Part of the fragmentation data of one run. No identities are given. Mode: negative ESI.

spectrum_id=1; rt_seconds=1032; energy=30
59.014; 294
115.968; 46
142.965; 67
144.978; 61
156.980; 160
158.996; 147
159.961; 53
160.972; 58
173.011; 160
173.972; 167
174.951; 57
174.985; 130
184.961; 44
187.988; 49
188.970; 378
202.987; 790
203.949; 45
217.001; 999
217.963; 65
218.009; 59
231.976; 116
240.971; 57
332.951; 58
346.961; 249
360.974; 353
361.933; 87
374.992; 351
375.961; 129
376.922; 47
389.971; 53
490.932; 58
504.953; 89
518.965; 102
532.975; 119
533.962; 46
676.912; 44
END

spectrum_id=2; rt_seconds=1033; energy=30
59.013; 278
115.962; 85
129.981; 45
142.960; 56
144.980; 78
156.981; 160
158.996; 113
159.953; 90
173.013; 73
173.974; 254
174.980; 191
182.959; 73
184.954; 47
187.987; 62
188.970; 453
202.986; 999
203.974; 107
207.935; 51
217.002; 842
217.958; 77
218.003; 51
218.995; 51
231.978; 170
240.961; 51
332.956; 124
346.962; 240
360.971; 383
361.960; 90
374.997; 259
375.956; 140
376.909; 49
389.964; 96
490.935; 51
504.948; 85
518.965; 90
532.987; 79
END

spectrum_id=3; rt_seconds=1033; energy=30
59.016; 333
115.965; 86
124.956; 84
142.968; 62
144.984; 106
156.983; 117
158.995; 128
159.967; 91
160.970; 140
173.010; 159
173.973; 308
174.974; 306
182.960; 77
184.964; 67
187.980; 113
188.968; 496
202.984; 923
203.950; 92
207.936; 65
216.928; 100
217.003; 999
217.963; 124
218.009; 78
218.927; 80
231.973; 217
332.956; 100
346.947; 213
347.924; 67
360.972; 285
361.939; 124
374.986; 279
375.960; 140
389.965; 86
504.959; 80
518.970; 100
532.989; 86
END

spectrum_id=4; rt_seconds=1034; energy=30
59.015; 385
115.963; 103
129.984; 52
141.020; 52
144.976; 84
156.980; 123
158.998; 175
159.956; 117
160.973; 149
168.941; 52
173.007; 116
173.974; 272
174.952; 100
174.994; 194
182.961; 84
187.980; 78
188.969; 418
192.949; 52
202.988; 909
203.956; 120
212.940; 52
216.923; 71
217.002; 999
217.963; 232
218.928; 76
231.979; 305
240.972; 116
242.965; 90
332.947; 58
346.961; 115
360.972; 242
361.945; 162
374.992; 245
375.964; 142
389.966; 116
518.994; 57
END

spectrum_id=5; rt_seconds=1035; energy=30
59.016; 462
115.966; 169
124.955; 145
142.965; 89
144.971; 113
156.985; 153
158.916; 89
158.999; 113
159.958; 113
160.913; 64
160.975; 78
173.015; 105
173.973; 298
174.954; 106
174.989; 138
178.952; 56
182.964; 194
184.960; 73
188.968; 586
202.987; 927
203.952; 193
217.003; 999
217.960; 147
218.918; 97
220.923; 78
231.975; 193
232.977; 97
240.971; 193
244.974; 81
332.953; 81
346.966; 169
360.978; 342
361.940; 137
374.995; 261
375.968; 163
389.960; 64
END

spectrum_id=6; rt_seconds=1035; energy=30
59.015; 501
115.968; 98
124.956; 77
127.000; 84
142.970; 92
149.932; 75
156.983; 167
158.922; 133
160.920; 70
160.971; 77
168.949; 145
173.015; 119
173.972; 325
174.951; 82
174.987; 142
182.961; 182
184.962; 120
187.994; 70
188.971; 384
202.988; 872
203.947; 80
216.927; 77
217.000; 999
217.957; 162
218.917; 105
226.950; 98
231.976; 260
232.977; 77
240.968; 147
242.964; 126
346.962; 133
360.976; 290
361.954; 75
374.996; 163
375.947; 100
389.975; 111
END

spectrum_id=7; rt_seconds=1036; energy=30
59.014; 490
115.963; 69
124.955; 75
126.996; 69
144.982; 76
156.984; 150
158.912; 83
158.995; 69
159.960; 90
160.914; 87
160.974; 139
168.949; 83
172.940; 90
173.010; 158
173.972; 235
174.968; 213
182.961; 263
184.962; 175
186.951; 76
188.972; 360
202.986; 933
216.929; 118
217.001; 999
217.973; 158
218.001; 71
218.919; 113
226.952; 104
231.977; 304
240.968; 269
242.971; 155
244.965; 118
346.964; 138
360.981; 153
374.993; 179
375.966; 136
389.969; 69
END

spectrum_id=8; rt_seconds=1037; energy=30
59.014; 778
115.965; 100
124.958; 159
126.956; 119
144.979; 149
156.980; 169
158.922; 152
158.994; 139
159.961; 149
162.910; 109
168.947; 142
170.944; 99
173.019; 107
173.971; 319
174.935; 131
174.978; 245
182.959; 314
184.958; 201
186.962; 149
188.973; 444
202.984; 929
216.927; 109
217.001; 999
217.969; 274
218.918; 142
226.953; 278
228.952; 142
230.943; 150
231.976; 328
232.976; 109
240.969; 338
242.965; 193
244.962; 209
360.973; 257
375.000; 179
375.952; 129
END

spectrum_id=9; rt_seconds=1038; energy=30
59.015; 730
115.964; 87
124.959; 117
126.955; 135
142.971; 106
156.974; 107
158.922; 125
158.998; 212
160.919; 98
168.946; 130
173.971; 226
174.958; 212
182.964; 315
184.952; 211
186.958; 154
188.968; 413
202.902; 87
202.986; 753
203.943; 125
212.936; 116
216.932; 201
217.002; 999
217.964; 226
218.917; 202
226.957; 203
228.949; 120
230.945; 93
231.984; 202
240.965; 385
242.966; 183
244.959; 193
346.955; 183
360.974; 221
361.964; 87
374.986; 190
384.951; 90
END

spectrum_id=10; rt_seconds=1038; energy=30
59.014; 405
115.971; 76
124.961; 120
126.954; 85
141.016; 85
144.980; 100
156.980; 116
158.917; 128
160.911; 102
168.950; 133
170.940; 76
172.940; 85
173.011; 114
173.976; 242
176.923; 74
182.963; 291
184.959; 191
186.955; 116
188.974; 325
202.903; 81
202.986; 723
212.936; 100
216.924; 149
217.001; 999
217.963; 162
218.921; 104
226.951; 164
228.947; 92
230.951; 78
231.980; 190
240.969; 312
242.972; 215
244.965; 142
346.963; 78
360.986; 103
374.993; 139
END

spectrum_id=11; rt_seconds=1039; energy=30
59.015; 652
124.960; 110
126.953; 100
126.999; 142
128.954; 100
158.917; 105
158.988; 90
160.910; 110
168.946; 110
170.940; 110
172.937; 100
173.976; 285
174.953; 98
174.995; 181
182.966; 264
184.960; 175
186.959; 160
188.972; 461
192.964; 100
202.906; 120
202.984; 999
203.953; 149
212.938; 122
216.920; 201
217.002; 832
217.956; 150
218.931; 173
220.924; 100
226.949; 211
228.944; 130
231.974; 120
240.966; 492
242.959; 259
244.966; 181
346.956; 90
374.984; 180
END

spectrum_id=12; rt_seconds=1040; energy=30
59.015; 681
124.957; 155
127.001; 97
141.017; 99
156.978; 95
158.916; 180
158.996; 110
160.973; 104
162.913; 107
170.946; 97
172.938; 172
173.011; 129
173.973; 258
174.986; 181
182.960; 376
184.959; 236
186.953; 154
188.973; 380
202.908; 163
202.988; 836
203.945; 99
212.937; 150
216.926; 204
217.003; 999
217.958; 188
218.937; 215
220.914; 96
226.954; 269
228.949; 129
231.979; 226
232.977; 107
240.969; 310
242.965; 430
244.970; 133
360.978; 181
374.996; 117
END

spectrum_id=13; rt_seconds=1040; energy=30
59.016; 520
124.954; 103
126.954; 118
126.997; 127
128.950; 98
141.011; 126
142.964; 126
156.985; 145
158.916; 149
160.917; 166
173.012; 103
173.969; 184
174.959; 95
182.957; 276
184.963; 311
187.980; 103
188.973; 298
202.983; 687
204.907; 161
216.925; 253
217.003; 999
217.962; 119
218.922; 253
220.917; 184
226.952; 228
228.955; 118
231.973; 368
232.971; 113
240.971; 564
242.970; 368
244.966; 209
346.962; 93
360.987; 167
374.887; 112
374.993; 117
375.955; 138
END

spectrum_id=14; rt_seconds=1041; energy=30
59.014; 813
126.953; 137
126.999; 96
128.959; 120
141.015; 127
142.971; 96
156.986; 215
159.003; 130
160.917; 164
173.973; 246
174.972; 233
182.962; 593
184.956; 209
186.956; 164
188.969; 491
202.913; 137
202.986; 804
203.982; 123
204.910; 151
206.904; 137
207.922; 110
212.934; 169
214.934; 164
216.922; 151
217.001; 999
217.958; 151
218.009; 130
218.931; 255
226.952; 265
228.953; 164
231.979; 233
240.975; 470
242.968; 288
243.971; 110
244.965; 274
346.956; 110
END

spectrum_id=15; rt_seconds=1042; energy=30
59.013; 784
124.961; 277
126.997; 230
128.955; 138
141.015; 138
142.968; 113
144.977; 108
156.979; 184
158.923; 138
160.911; 169
168.949; 108
173.014; 123
173.976; 169
174.952; 103
174.986; 123
182.965; 446
184.962; 215
188.968; 321
194.883; 108
202.988; 768
204.906; 108
212.938; 113
216.928; 338
217.001; 999
217.966; 248
218.921; 307
220.924; 200
226.956; 292
228.949; 215
231.976; 305
240.970; 415
242.965; 292
244.976; 200
374.993; 123
375.932; 123
384.949; 133
END

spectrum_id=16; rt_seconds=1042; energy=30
59.015; 999
112.984; 182
115.970; 127
124.957; 141
127.001; 177
136.877; 123
141.020; 182
156.981; 164
158.922; 182
159.001; 200
160.917; 218
162.923; 127
173.007; 200
173.972; 223
174.973; 281
182.965; 454
184.958; 200
186.959; 191
188.970; 345
202.987; 963
204.907; 127
204.941; 127
216.927; 324
217.003; 943
217.955; 224
218.918; 290
220.920; 200
226.943; 182
228.957; 185
230.954; 127
231.979; 252
240.970; 509
242.966; 327
244.973; 182
300.941; 127
374.990; 145
END

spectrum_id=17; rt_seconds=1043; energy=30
59.014; 719
124.957; 210
126.953; 105
127.002; 210
156.985; 245
158.915; 228
160.918; 193
160.971; 104
168.949; 158
172.928; 123
173.969; 228
174.971; 262
182.964; 456
184.957; 255
186.954; 175
188.970; 386
192.884; 140
192.948; 123
194.875; 131
196.872; 117
198.973; 143
202.911; 123
202.987; 789
204.905; 130
216.930; 225
217.003; 999
218.925; 403
226.955; 193
228.950; 193
231.975; 210
240.969; 436
242.965; 386
244.973; 140
346.951; 175
360.972; 123
376.920; 105
END

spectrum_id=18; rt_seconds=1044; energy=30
59.014; 859
112.985; 117
124.956; 159
126.999; 268
128.959; 117
141.013; 234
142.961; 115
156.980; 134
158.997; 167
160.919; 252
162.915; 89
168.947; 134
173.973; 184
182.965; 501
184.956; 201
188.972; 412
192.888; 184
192.960; 100
196.876; 117
202.984; 883
208.921; 100
216.927; 301
217.000; 999
217.965; 253
218.917; 201
220.927; 117
226.953; 251
228.954; 150
230.944; 167
231.974; 318
240.971; 454
242.971; 385
244.968; 268
299.015; 134
360.971; 109
374.999; 121
END

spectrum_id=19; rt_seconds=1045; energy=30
59.014; 580
127.003; 204
141.015; 210
142.972; 149
158.920; 164
158.988; 89
160.911; 104
160.987; 95
162.909; 149
172.936; 134
173.970; 238
178.940; 118
182.963; 208
184.963; 238
186.963; 89
188.972; 298
192.883; 104
196.874; 89
202.911; 154
202.983; 768
204.897; 89
212.938; 119
216.923; 283
217.004; 999
217.973; 172
218.929; 310
220.924; 253
226.955; 253
228.942; 113
231.982; 149
232.973; 149
240.973; 370
242.970; 179
244.968; 223
346.963; 104
360.978; 149
END

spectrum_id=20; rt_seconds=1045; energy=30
59.015; 696
112.982; 136
124.961; 147
127.001; 107
128.959; 120
141.012; 250
142.976; 161
158.920; 156
158.994; 125
160.918; 198
172.927; 113
173.000; 125
173.973; 250
174.975; 178
182.968; 432
184.960; 250
186.955; 161
188.968; 303
192.952; 158
194.882; 214
202.908; 232
202.984; 535
204.911; 303
216.921; 392
217.002; 999
217.957; 170
218.001; 133
218.925; 321
220.932; 178
226.956; 161
228.962; 125
231.977; 153
240.970; 446
242.969; 246
244.976; 232
361.935; 125
END

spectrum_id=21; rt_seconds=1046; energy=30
59.013; 757
112.981; 178
124.959; 156
127.001; 200
141.013; 200
142.956; 114
148.899; 111
156.987; 311
158.923; 156
158.991; 156
160.920; 124
162.915; 156
172.942; 156
173.005; 178
173.972; 170
174.982; 154
178.941; 115
182.965; 556
184.964; 167
188.966; 223
192.880; 156
202.904; 111
202.981; 623
206.896; 147
216.921; 223
217.000; 999
217.951; 134
218.925; 307
220.929; 200
226.954; 223
231.975; 400
240.973; 378
242.967; 289
244.963; 386
374.831; 134
374.972; 178
END

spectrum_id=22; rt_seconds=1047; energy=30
59.016; 971
126.997; 312
128.952; 166
141.017; 250
142.956; 104
142.981; 97
144.904; 166
156.990; 250
158.985; 104
160.907; 166
168.935; 146
174.951; 202
182.962; 333
184.960; 291
186.977; 138
188.981; 420
192.956; 208
194.874; 166
202.913; 129
202.988; 521
207.935; 102
216.928; 250
217.004; 999
217.968; 132
218.921; 381
220.914; 250
226.949; 146
228.945; 166
230.936; 146
231.972; 88
240.967; 413
242.967; 208
244.960; 250
346.948; 104
360.978; 125
375.000; 112
END

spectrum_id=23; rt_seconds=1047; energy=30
59.013; 513
112.983; 120
115.963; 95
124.957; 196
127.005; 138
128.958; 125
141.016; 232
142.968; 178
156.982; 107
158.919; 94
160.919; 166
168.932; 143
173.016; 161
173.978; 178
174.989; 143
182.959; 357
184.953; 89
188.974; 196
192.879; 196
194.878; 143
202.986; 518
216.919; 232
217.005; 999
217.958; 135
218.005; 89
218.920; 143
220.913; 143
231.981; 178
240.970; 390
242.962; 196
244.957; 107
300.970; 89
312.914; 89
358.872; 89
360.972; 107
374.986; 107
END

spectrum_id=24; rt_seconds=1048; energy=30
59.015; 637
127.001; 333
128.959; 185
134.867; 102
141.018; 314
142.966; 173
158.921; 195
160.908; 130
170.923; 92
172.938; 92
173.000; 111
173.973; 204
182.861; 92
182.962; 333
184.966; 130
188.971; 278
192.890; 148
192.965; 92
194.878; 166
196.877; 222
202.908; 148
202.986; 611
204.913; 132
212.937; 113
216.932; 246
217.002; 999
217.964; 98
218.926; 296
226.955; 148
231.972; 185
240.966; 389
242.971; 200
244.963; 111
362.901; 111
374.898; 111
375.001; 130
END

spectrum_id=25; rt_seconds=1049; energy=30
59.015; 905
119.043; 141
127.005; 339
128.956; 198
141.020; 339
142.972; 283
156.988; 339
158.923; 226
160.921; 235
162.914; 170
173.005; 141
173.968; 170
180.926; 141
182.963; 452
184.961; 254
188.971; 170
192.954; 141
194.871; 226
196.874; 198
196.973; 141
202.910; 152
202.986; 861
204.899; 141
207.930; 198
214.939; 141
216.928; 414
217.001; 999
217.981; 139
218.927; 226
220.913; 142
226.956; 247
231.973; 141
240.964; 368
242.967; 339
244.964; 141
374.986; 170
END

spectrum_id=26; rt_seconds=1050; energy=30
59.015; 935
101.017; 132
127.001; 397
141.020; 286
142.973; 188
156.987; 285
158.924; 132
160.917; 154
173.973; 198
174.992; 110
182.964; 352
184.962; 220
188.969; 242
192.876; 110
194.874; 264
196.970; 110
202.906; 154
202.990; 617
216.916; 285
217.005; 999
218.005; 110
218.921; 352
219.908; 110
220.913; 286
226.947; 198
231.969; 154
240.967; 595
242.970; 242
244.965; 397
270.973; 110
286.956; 132
368.919; 125
374.903; 132
374.986; 132
398.927; 126
466.862; 110
END

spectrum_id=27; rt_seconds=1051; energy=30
59.015; 609
112.984; 133
126.958; 95
127.000; 133
141.017; 285
142.990; 114
156.989; 190
158.927; 171
158.998; 95
160.915; 95
173.010; 228
173.970; 190
175.000; 133
178.939; 95
182.962; 285
184.960; 171
186.962; 95
188.967; 154
192.885; 209
192.960; 114
198.952; 152
202.907; 190
202.992; 505
216.922; 304
217.001; 999
217.963; 140
218.925; 266
220.926; 133
226.947; 152
228.947; 133
231.977; 209
240.968; 438
242.975; 167
244.964; 133
302.929; 114
368.940; 107
END

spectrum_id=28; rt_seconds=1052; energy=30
59.013; 529
89.020; 118
126.999; 323
128.962; 198
141.017; 382
142.967; 176
144.904; 118
156.990; 627
158.922; 118
160.913; 264
173.014; 176
173.971; 206
174.936; 122
174.989; 163
178.939; 147
182.959; 264
184.958; 235
186.954; 206
188.980; 294
192.874; 353
194.877; 118
202.907; 118
202.988; 580
208.931; 147
216.930; 235
217.003; 999
217.969; 215
218.921; 353
220.919; 201
226.936; 206
231.981; 118
240.965; 323
242.959; 252
244.966; 191
374.986; 176
504.940; 118
END

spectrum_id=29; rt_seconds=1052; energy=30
59.015; 887
112.975; 133
116.967; 200
124.954; 166
126.999; 391
128.955; 266
141.016; 308
142.967; 200
150.935; 163
156.986; 180
159.000; 191
164.915; 166
173.969; 154
174.944; 400
182.971; 231
184.965; 165
188.900; 166
188.971; 300
192.887; 300
192.957; 155
194.874; 333
198.877; 166
202.984; 727
204.908; 233
207.932; 166
212.932; 166
216.921; 366
217.002; 999
217.946; 189
218.916; 233
220.919; 466
231.976; 266
240.966; 633
242.966; 266
244.962; 233
360.972; 152
END

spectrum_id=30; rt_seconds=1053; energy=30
59.014; 732
116.970; 125
124.962; 150
126.997; 175
128.957; 150
134.945; 100
141.018; 284
142.973; 225
156.991; 325
158.924; 163
182.960; 300
184.951; 100
188.972; 100
190.882; 100
192.872; 222
194.882; 300
202.989; 500
206.909; 125
207.929; 175
210.933; 123
216.913; 125
217.003; 999
217.966; 100
218.011; 100
218.928; 300
220.932; 100
226.950; 169
231.973; 200
240.971; 382
242.961; 175
244.972; 150
340.929; 130
358.835; 100
360.899; 100
375.857; 100
598.831; 150
END

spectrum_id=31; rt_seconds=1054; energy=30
59.013; 999
71.014; 121
112.982; 122
116.971; 212
126.994; 459
128.957; 204
141.015; 484
142.976; 212
156.982; 272
158.920; 212
173.017; 121
173.970; 121
174.948; 244
174.990; 151
178.951; 121
180.864; 121
182.961; 333
184.963; 181
186.961; 151
188.968; 355
194.875; 182
196.888; 121
202.993; 636
204.917; 151
207.928; 173
216.927; 424
217.002; 939
217.987; 212
218.924; 272
218.990; 151
220.913; 151
226.953; 363
231.983; 303
240.971; 515
242.970; 484
244.957; 182
END

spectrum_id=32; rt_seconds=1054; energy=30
59.016; 591
94.922; 114
102.954; 136
112.979; 221
118.930; 114
126.998; 307
130.945; 114
141.021; 507
142.976; 346
156.980; 372
158.928; 143
158.996; 114
160.915; 114
172.945; 114
173.015; 200
173.973; 143
174.973; 200
180.857; 240
182.955; 343
186.950; 346
187.987; 172
188.901; 143
192.890; 172
194.876; 229
196.876; 168
200.972; 172
202.990; 543
207.926; 226
216.935; 372
217.003; 999
218.928; 372
231.977; 200
240.970; 400
242.971; 274
286.952; 143
298.994; 143
END

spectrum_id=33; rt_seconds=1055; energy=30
59.015; 926
102.962; 174
112.983; 148
116.972; 148
127.001; 703
141.017; 629
142.965; 259
144.977; 111
147.947; 111
150.938; 111
156.988; 444
160.923; 111
160.983; 111
168.945; 111
174.977; 370
182.962; 351
189.958; 185
194.869; 259
196.870; 148
198.970; 148
202.990; 481
204.906; 222
216.924; 512
216.998; 999
218.928; 296
220.921; 284
226.940; 213
228.954; 185
230.946; 148
232.975; 185
240.971; 370
242.962; 370
244.972; 296
292.973; 129
322.961; 148
458.817; 148
END

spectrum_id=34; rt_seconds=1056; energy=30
59.014; 999
94.929; 118
102.961; 147
112.983; 264
116.928; 118
116.978; 206
124.962; 118
126.999; 500
128.965; 235
141.015; 676
142.978; 235
156.992; 294
160.918; 147
162.909; 118
168.946; 147
172.950; 118
173.017; 119
174.913; 147
174.988; 176
182.966; 235
184.958; 294
188.966; 118
192.880; 147
194.887; 176
194.955; 118
196.877; 176
196.950; 118
202.992; 699
216.927; 441
217.001; 698
218.916; 147
220.925; 147
231.985; 147
240.972; 353
242.965; 264
382.956; 193
END

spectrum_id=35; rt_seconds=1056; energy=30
59.015; 999
112.984; 207
116.973; 172
127.002; 448
130.949; 207
132.949; 138
134.867; 172
141.018; 655
142.981; 200
156.982; 330
160.914; 207
162.913; 172
170.937; 138
173.974; 310
174.978; 490
182.957; 207
184.956; 197
186.981; 167
188.965; 172
192.881; 310
192.958; 276
194.873; 172
196.867; 138
196.977; 138
202.911; 138
202.979; 515
214.936; 172
216.921; 448
217.001; 689
220.912; 138
226.959; 138
231.974; 207
240.971; 580
242.957; 310
244.964; 172
512.883; 207
END

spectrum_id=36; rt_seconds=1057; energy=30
59.015; 723
102.963; 172
112.988; 138
126.999; 514
128.953; 217
130.952; 165
141.014; 586
142.970; 241
143.990; 138
156.989; 310
158.919; 138
170.820; 207
173.975; 172
174.972; 241
181.067; 138
182.963; 517
192.868; 207
192.964; 138
194.873; 172
196.965; 172
202.912; 276
202.992; 456
204.905; 241
207.940; 138
208.912; 138
216.923; 276
217.003; 999
218.919; 327
220.918; 138
231.984; 241
240.971; 448
242.963; 295
244.980; 207
324.932; 207
384.881; 146
392.909; 172
END

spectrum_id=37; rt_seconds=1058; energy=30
59.016; 887
102.954; 190
112.990; 437
118.928; 143
127.001; 904
128.954; 380
130.934; 148
141.019; 588
142.976; 480
156.990; 523
158.997; 261
160.952; 143
172.948; 177
173.976; 190
174.983; 333
182.963; 404
188.974; 143
190.888; 190
192.890; 190
194.876; 285
198.876; 190
202.905; 285
202.987; 761
216.924; 714
217.002; 999
218.912; 190
220.916; 240
226.958; 181
228.943; 190
231.976; 476
240.972; 546
242.964; 619
244.977; 380
299.004; 190
300.982; 172
308.941; 238
END

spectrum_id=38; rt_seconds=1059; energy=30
59.016; 897
71.011; 174
89.018; 174
101.020; 174
102.962; 261
112.988; 217
116.978; 174
118.935; 130
127.002; 348
128.961; 130
132.948; 304
134.951; 130
141.018; 782
142.968; 391
156.987; 695
158.900; 130
164.944; 207
170.851; 174
173.970; 288
174.986; 174
182.967; 174
189.955; 174
202.902; 261
202.978; 434
203.019; 217
212.914; 135
216.930; 261
217.003; 999
218.928; 174
220.909; 217
226.961; 344
231.973; 270
240.975; 912
242.954; 391
244.968; 174
398.930; 174
END

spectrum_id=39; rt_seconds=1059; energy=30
59.013; 755
112.983; 255
116.966; 259
126.999; 582
128.962; 259
129.931; 111
141.013; 999
142.969; 296
156.988; 407
168.826; 148
168.916; 145
170.840; 296
173.024; 148
180.858; 148
182.956; 259
184.952; 259
188.972; 296
192.888; 222
194.869; 217
194.904; 116
202.986; 693
204.908; 148
216.927; 259
217.002; 842
218.903; 194
218.948; 183
220.930; 149
226.949; 222
228.951; 222
231.974; 333
240.965; 481
242.975; 518
244.966; 316
338.943; 148
466.874; 148
504.924; 148
END

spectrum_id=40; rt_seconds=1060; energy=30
59.014; 999
89.021; 170
112.980; 205
116.973; 170
118.973; 159
126.999; 435
132.949; 136
141.014; 642
142.975; 267
150.912; 136
156.981; 395
160.918; 136
164.954; 136
168.950; 170
173.974; 239
180.872; 136
182.962; 239
186.967; 136
192.883; 170
194.880; 213
196.870; 239
202.989; 581
204.901; 341
209.925; 136
216.924; 341
216.998; 819
217.972; 222
218.911; 170
220.916; 284
223.026; 136
226.958; 168
228.946; 170
231.962; 239
232.975; 136
240.973; 443
244.978; 222
END

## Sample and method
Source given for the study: Drosophila melanogaster
Instrument: Waters Xevo QTofMS
Sample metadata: straine: w1118; genotype: wild-type; organism: Drosophila melanogaster
Project: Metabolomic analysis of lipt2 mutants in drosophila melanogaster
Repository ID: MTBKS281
